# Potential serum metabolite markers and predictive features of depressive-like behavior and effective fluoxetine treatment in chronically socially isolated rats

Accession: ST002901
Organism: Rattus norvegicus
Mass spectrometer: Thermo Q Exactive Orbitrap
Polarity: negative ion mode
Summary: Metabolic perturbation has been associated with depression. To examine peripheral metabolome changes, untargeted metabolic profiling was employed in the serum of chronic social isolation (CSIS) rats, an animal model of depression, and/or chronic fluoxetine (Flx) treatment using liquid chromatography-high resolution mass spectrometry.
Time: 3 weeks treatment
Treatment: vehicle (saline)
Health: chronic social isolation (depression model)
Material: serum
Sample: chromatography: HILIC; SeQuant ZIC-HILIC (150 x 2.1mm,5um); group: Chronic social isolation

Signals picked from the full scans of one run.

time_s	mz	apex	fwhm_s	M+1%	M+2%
176	424.0320	4.2e4	13	-	-
176	183.0055	3.7e4	49	-	-
176	216.0516	3.0e4	19	-	-
176	158.0469	2.4e4	23	-	-
176	90.0196	2.3e4	43	-	-
176	196.0234	2.1e4	19	-	-
179	484.0013	4.3e5	13	-	-
179	178.0280	3.3e5	16	9	-
179	248.1140	3.2e5	13	-	-
179	179.0028	3.1e5	13	-	-
179	187.0255	3.0e5	13	-	-
179	464.3014	2.9e5	16	24	-
179	279.0598	2.9e5	13	18	-
179	164.0131	2.2e5	19	-	-
179	129.0337	1.6e5	16	-	-
179	258.0080	1.5e5	16	-	-
179	134.8663	1.2e5	26	-	-
179	188.0571	1.2e5	13	-	-
179	244.0463	1.1e5	22	-	-
179	489.1181	9.9e4	13	-	-
179	218.0674	7.9e4	22	-	-
179	265.1477	7.4e4	29	-	-
179	166.0099	6.2e4	19	-	-
179	352.0133	5.6e4	13	-	-
179	206.0502	5.4e4	22	-	-
179	263.0917	5.3e4	13	-	-
179	191.0317	5.3e4	16	-	-
179	364.9974	4.4e4	13	-	-
179	170.0468	4.2e4	22	-	-
179	305.1239	4.2e4	26	-	-
179	136.8642	4.1e4	39	-	-
179	143.0362	4.1e4	33	-	-
179	232.0829	3.9e4	29	-	-
179	231.0877	3.4e4	29	-	-
179	362.1650	3.3e4	20	-	-
179	225.0620	3.0e4	52	-	-
179	886.5542	2.7e4	13	-	-
179	101.9348	2.6e4	39	-	-
179	133.0476	2.5e4	16	-	-
179	199.0080	2.5e4	29	-	-
179	89.0402	2.3e4	26	-	-
179	185.9946	2.2e4	13	-	-
182	162.0571	3.9e5	10	-	-
182	162.0405	2.6e5	13	-	-
182	327.1085	2.3e5	16	-	-
182	190.0729	2.0e5	13	-	-
182	363.1661	2.0e5	13	-	-
182	132.8690	1.6e5	39	-	-
182	136.9925	1.5e5	10	-	-
182	237.0442	1.5e5	16	-	-
182	254.0494	1.3e5	13	-	-
182	218.9972	1.0e5	13	-	-
182	373.1503	9.6e4	19	-	-
182	194.0134	9.5e4	10	-	-
182	228.9847	8.5e4	16	-	-
182	162.0497	8.4e4	13	-	-
182	246.0983	7.0e4	19	-	-
182	144.0465	6.4e4	23	-	-
182	128.0748	5.3e4	19	-	-
182	134.0623	4.3e4	19	-	-
182	127.9971	3.8e4	19	-	-
182	362.0011	3.1e4	13	-	-
182	82.0303	2.1e4	52	-	-
185	197.0131	3.5e5	19	-	-
185	486.0170	3.3e5	16	-	-
185	173.0099	2.5e5	19	-	-
185	240.0338	1.0e5	13	-	-
185	147.0308	8.1e4	13	-	-
185	111.0101	3.8e4	16	-	-
188	414.0960	3.2e5	19	19	28
188	100.9346	2.2e5	49	-	-
188	230.0130	1.2e5	19	-	-
188	248.0776	1.1e5	13	-	-
188	201.0888	9.4e4	26	-	-
188	275.0228	8.2e4	16	-	-
188	428.0655	6.9e4	16	-	-
188	126.9061	5.8e4	29	-	-
188	660.1165	5.3e4	13	-	-
192	120.0396	5.5e5	19	-	-
192	513.0140	2.0e5	16	-	-
192	110.9594	1.6e5	13	-	-
192	228.0342	1.5e5	16	-	-
192	146.0470	1.3e5	16	-	-
192	266.9942	1.3e5	22	-	-
192	245.0257	1.2e5	16	-	-
192	239.0775	1.1e5	19	-	-
192	245.0004	9.4e4	35	-	-
192	160.8979	9.1e4	39	-	-
192	245.0296	5.4e4	16	-	-
192	73.9707	5.3e4	75	-	-
192	80.9656	3.0e4	13	-	-
192	84.9911	2.9e4	65	-	-
192	134.0008	2.2e4	68	-	-
192	331.0128	2.2e4	13	-	-
192	69.0094	2.0e4	45	-	-
192	290.1065	1.8e4	16	-	-
195	324.9692	2.9e5	16	-	-
195	133.9930	2.5e5	16	-	-
195	508.0584	2.4e5	13	14	-
195	121.0672	2.2e5	22	-	-
195	165.0565	1.8e5	32	-	-
195	197.8086	1.2e5	16	-	-
195	195.8115	1.2e5	13	-	-
195	162.8401	6.7e4	13	-	-
195	199.8056	6.4e4	13	-	-
195	61.2542	6.1e4	22	-	-
195	595.3854	3.5e4	16	-	-
195	326.9651	3.0e4	13	-	-
198	489.0165	4.6e5	16	-	-
198	487.0011	1.3e5	13	-	-
198	510.9981	1.2e5	13	-	-
198	322.9537	1.1e5	16	-	-
198	112.9729	9.7e4	13	-	-
198	543.1181	7.5e4	13	-	-
201	316.7389	2.6e5	16	-	-
201	281.0890	7.6e4	13	-	-
204	134.8959	4.0e5	29	-	-
204	162.9834	9.0e4	74	-	-
208	103.0047	5.8e5	19	-	-
208	134.0503	4.0e5	13	-	-
208	164.0363	3.6e5	13	-	-
208	498.2889	2.8e5	16	-	-
208	83.0254	2.7e5	16	-	-
208	205.0360	1.9e5	16	-	-
208	343.1394	1.7e5	10	-	-
208	177.0775	1.3e5	16	-	-
208	144.9245	1.3e5	22	-	-
208	89.0348	1.1e5	19	-	-
208	183.0500	1.0e5	19	-	-
208	89.0317	9.8e4	32	-	-
208	125.9302	8.0e4	74	-	-
208	231.9318	7.7e4	26	-	-
211	145.0517	5.5e5	13	-	-
211	128.9343	5.3e5	19	-	-
211	160.0624	5.3e5	13	-	-
211	75.0089	5.1e5	13	-	-
211	92.0351	5.0e5	87	-	-
211	79.9566	4.9e5	16	-	-
211	323.0594	4.9e5	13	-	-
211	164.0518	4.8e5	10	-	-
211	154.0157	4.4e5	13	-	-
211	199.0733	4.1e5	10	-	-
211	510.2527	3.4e5	10	-	-
211	116.9299	3.2e5	16	-	-
211	101.0254	3.1e5	13	-	-
211	345.1550	3.1e5	13	-	-
211	131.0360	2.7e5	13	-	-
211	403.1972	2.5e5	16	-	-
211	178.0517	2.5e5	13	-	-
211	253.0353	2.4e5	19	-	-
211	151.0410	2.3e5	16	-	-
211	108.0228	2.2e5	13	-	-
211	265.1476	2.1e5	19	-	-
211	174.0780	2.1e5	19	-	-
211	325.1842	2.1e5	10	-	-
211	72.9932	2.1e5	16	-	-
211	149.0464	2.1e5	13	-	-
211	117.0571	2.0e5	65	-	-
211	200.0573	2.0e5	13	-	-
211	311.1684	2.0e5	19	-	-
211	142.0519	1.9e5	13	-	-
211	203.0568	1.9e5	16	-	-
211	255.9923	1.8e5	13	-	-
211	73.0296	1.7e5	16	-	-
211	166.0519	1.7e5	13	-	-
211	579.3903	1.7e5	19	-	-
211	113.0258	1.6e5	19	-	-
211	205.0723	1.4e5	19	-	-
211	163.0623	1.3e5	19	-	-
211	165.0235	1.3e5	16	-	-
211	159.0673	1.3e5	19	-	-
211	688.9367	1.1e5	16	-	-
211	130.9310	1.0e5	19	-	-
211	92.0262	9.8e4	13	-	-
211	446.1217	9.1e4	16	-	-
211	93.0102	8.5e4	26	-	-
211	158.0832	6.5e4	26	-	-
214	162.0570	4.8e5	13	-	-
214	91.0043	4.6e5	42	-	-
214	171.9837	4.0e5	13	-	-
214	284.9685	3.2e5	13	-	-
214	203.0025	1.5e5	19	-	-
214	246.0078	1.5e5	29	-	-
214	593.3691	1.2e5	19	-	-
214	130.0521	1.2e5	29	-	-
214	79.9576	1.1e5	19	-	-
214	198.0234	1.0e5	22	-	-
214	607.4215	9.3e4	19	-	-
214	91.9747	7.8e4	29	-	-
214	155.8752	7.2e4	32	-	-
217	218.9967	4.1e5	16	-	-
217	268.9968	3.2e5	16	-	-
217	230.0224	2.5e5	10	-	-
217	96.0099	1.5e5	42	-	-
217	63.9925	1.0e5	22	-	-
217	79.9552	7.2e4	29	-	-
220	287.0579	5.3e5	13	-	-
224	317.0684	9.7e4	20	-	-
224	160.8978	7.4e4	10	-	-
224	352.9416	2.7e4	13	-	-
227	185.0229	4.3e5	16	-	-
227	239.0775	1.7e5	16	-	-
227	187.0201	1.4e5	13	-	-
227	249.0073	3.7e4	23	-	-
227	387.0742	2.5e4	13	-	-
230	92.0351	2.8e5	63	-	-
230	289.0023	2.5e5	23	13	-
230	181.0185	1.8e5	23	11	-
230	116.0366	1.8e5	13	-	-
230	257.0780	1.0e5	10	-	-
230	301.9587	1.0e5	13	-	-
230	74.0249	9.9e4	13	-	-
230	297.1191	7.2e4	13	-	-
230	197.8087	5.9e4	13	-	-
230	190.0188	5.6e4	16	-	-
230	98.0257	5.6e4	16	-	-
230	61.9859	5.6e4	10	-	-
230	269.0877	5.0e4	13	-	-
230	252.0363	4.7e4	16	-	-
230	195.8114	4.7e4	20	-	-
230	308.1171	3.8e4	16	-	-
230	150.0331	3.1e4	16	-	-
230	384.0967	2.8e4	16	-	-
230	163.0081	2.6e4	16	-	-
230	259.9871	2.5e4	20	-	-
230	174.0417	2.4e4	16	-	-
230	270.9917	1.7e4	13	-	-
230	88.0046	1.7e4	46	-	-
233	203.9977	5.8e5	19	7	4
233	212.0418	2.4e5	16	-	-
233	244.0635	2.3e5	16	7	-
233	230.0130	1.9e5	23	7	-
233	144.0677	1.2e5	13	-	-
233	196.0457	1.1e5	29	-	-
233	274.0740	8.6e4	13	-	-
233	214.8807	7.4e4	19	-	-
233	182.0315	7.0e4	32	-	-
233	233.0127	6.7e4	23	-	-
233	357.0828	6.3e4	13	-	-
233	251.0522	6.1e4	13	-	-
233	170.0468	5.2e4	13	-	-
233	243.0671	5.0e4	13	-	-
233	307.1398	4.5e4	13	-	-
233	304.0846	4.2e4	13	-	-
233	420.0785	4.0e4	13	-	-
233	306.1015	3.6e4	32	-	-
233	122.8955	3.3e4	13	-	-
233	124.0416	2.6e4	26	-	-
233	61.9820	2.1e4	19	-	-
233	150.0362	2.0e4	13	-	-
233	226.0573	1.4e4	36	-	-
233	112.0417	1.3e4	13	-	-
237	265.0677	5.4e5	13	-	-
237	186.0463	4.7e5	36	-	-
237	307.0842	1.7e5	19	-	-
237	202.0728	1.3e5	13	-	-
237	124.9852	1.0e5	13	-	-
237	248.0774	8.9e4	13	-	-
237	276.0772	7.9e4	19	-	-
237	204.0882	7.7e4	16	-	-
237	279.0267	6.9e4	23	-	-
237	248.9219	5.3e4	19	-	-
237	320.0735	4.9e4	13	-	-
237	85.0299	4.7e4	23	-	-
237	439.2252	4.1e4	16	-	-
237	298.0778	3.6e4	23	-	-
237	281.0877	3.1e4	29	-	-
237	173.0271	2.5e4	33	-	-
237	216.8774	2.2e4	16	-	-
237	191.0570	2.2e4	26	-	-
237	370.1351	2.1e4	13	-	-
237	292.0860	2.1e4	13	-	-
237	346.1589	2.0e4	36	-	-
237	223.0092	2.0e4	19	-	-
237	253.0195	1.9e4	16	-	-
237	267.0813	1.7e4	13	-	-
237	642.3868	1.4e4	16	-	-
237	360.0571	1.4e4	13	-	-
237	165.0314	1.2e4	49	-	-
237	223.0577	1.2e4	16	-	-
240	277.0736	3.8e5	19	8	-
240	246.0668	3.4e5	26	10	35
240	216.0566	3.2e5	46	7	33
240	233.0841	2.4e5	13	-	-
240	347.0849	1.9e5	13	-	-
240	137.0368	1.0e5	13	-	-
240	372.1776	8.6e4	19	-	-
240	160.0414	7.3e4	19	-	-
240	286.1407	6.9e4	16	-	-
240	408.1511	6.6e4	19	-	-
240	263.0944	5.3e4	10	-	-
240	306.0879	5.3e4	16	-	-
240	232.0878	5.0e4	13	-	-
240	162.9410	4.9e4	16	-	-
240	221.0782	3.5e4	19	-	-
240	637.3961	3.4e4	16	-	-
240	231.0684	2.8e4	32	-	-
240	210.0262	2.5e4	16	-	-
240	291.0893	2.2e4	16	-	-
240	349.1365	2.0e4	13	-	-
240	186.9066	1.8e4	13	-	-
240	886.5543	1.8e4	39	-	-
240	288.9746	1.5e4	13	-	-
240	200.0618	1.5e4	33	-	-
240	119.0266	1.4e4	46	-	-
243	239.9976	3.9e5	16	10	4
243	91.0043	3.7e5	36	-	-
243	241.8993	2.4e5	16	-	-
243	62.9852	1.3e5	19	-	-
243	243.8993	9.1e4	16	-	-
243	295.0823	7.8e4	16	-	-
243	378.0323	5.4e4	23	-	-
243	358.0778	5.3e4	13	-	-
243	299.0528	5.0e4	13	-	-
243	305.0684	4.3e4	26	-	-
243	261.0786	4.0e4	19	-	-
243	277.0560	3.7e4	13	-	-
243	333.0632	3.5e4	13	-	-
243	195.9066	3.4e4	16	-	-
243	260.0233	2.9e4	23	-	-
243	103.9213	2.9e4	16	-	-
243	302.0148	2.4e4	13	-	-
243	114.0209	2.2e4	49	-	-
243	130.0602	1.6e4	49	-	-
243	116.9221	1.4e4	33	-	-
243	461.0968	1.4e4	36	-	-
243	121.0056	1.3e4	46	-	-
243	276.0598	1.2e4	13	-	-
246	115.9221	1.1e5	49	-	-
246	61.9907	8.4e4	16	-	-
246	275.0166	7.3e4	16	-	-
246	161.9146	6.6e4	13	-	-
246	181.9961	6.4e4	16	-	-
246	242.0343	6.0e4	10	-	-
246	260.0022	5.1e4	16	-	-
246	250.0758	5.1e4	19	-	-
246	89.0044	4.7e4	23	-	-
246	225.0444	4.5e4	16	-	-
246	291.0178	3.9e4	16	-	-
246	419.2571	3.9e4	23	-	-
246	245.8948	3.6e4	16	-	-
246	361.0632	3.6e4	23	-	-
246	275.0579	2.6e4	39	-	-
246	101.9348	1.8e4	73	-	-
246	176.0032	1.8e4	16	-	-
246	370.0809	1.8e4	16	-	-
246	223.0287	1.7e4	26	-	-
246	111.0214	1.6e4	43	-	-
246	417.2412	1.6e4	16	-	-
246	90.0196	1.3e4	33	-	-
246	232.0080	1.1e4	33	-	-
249	346.0779	2.8e5	13	-	-
249	241.9769	2.0e5	16	-	-
249	220.0467	1.8e5	33	11	-
249	296.9797	5.6e4	10	-	-
249	333.0285	5.4e4	16	-	-
249	583.2675	5.2e4	23	-	-
249	255.0182	4.7e4	16	-	-
249	375.0867	4.1e4	20	-	-
249	693.3466	4.0e4	16	-	-
249	222.9923	3.3e4	10	-	-
249	286.0391	3.2e4	13	-	-
249	323.0601	2.5e4	26	-	-
249	463.1125	2.2e4	16	-	-
253	758.2898	2.9e4	13	-	-
253	138.0317	2.4e4	39	-	-
253	415.2253	2.2e4	26	-	-
253	381.1000	1.9e4	13	-	-
253	162.0207	1.8e4	13	-	-
253	303.0528	1.7e4	26	-	-
253	131.0387	1.5e4	53	-	-
253	190.0529	1.3e4	43	-	-
253	290.1066	1.2e4	13	-	-
256	185.0230	2.6e5	17	-	-
256	135.0465	1.9e5	20	6	-
256	179.0359	1.9e5	20	10	-
256	120.0396	1.2e5	30	-	-
256	245.0475	1.1e5	29	9	-
256	71.0139	9.4e4	43	-	-
256	187.0201	8.2e4	17	-	-
256	239.0775	7.7e4	17	-	-
256	115.0221	7.6e4	59	-	-
256	89.0350	5.8e4	43	-	-
256	166.0519	5.3e4	33	-	-
256	151.0082	4.5e4	17	-	-
256	347.0378	3.8e4	20	-	-
256	391.2258	3.7e4	23	-	-
256	244.0511	3.0e4	26	-	-
256	172.0626	2.2e4	23	-	-
256	293.1240	1.7e4	43	-	-
256	87.0126	1.7e4	20	-	-
256	258.0080	1.6e4	13	-	-
256	220.9767	1.6e4	20	-	-
256	378.1593	1.4e4	23	-	-
256	232.0829	1.4e4	32	-	-
256	215.0677	1.3e4	23	-	-
259	512.2684	3.2e5	17	27	-
259	197.8086	1.3e5	47	-	-
259	303.0721	9.3e4	20	12	-
259	273.0423	6.0e4	39	-	-
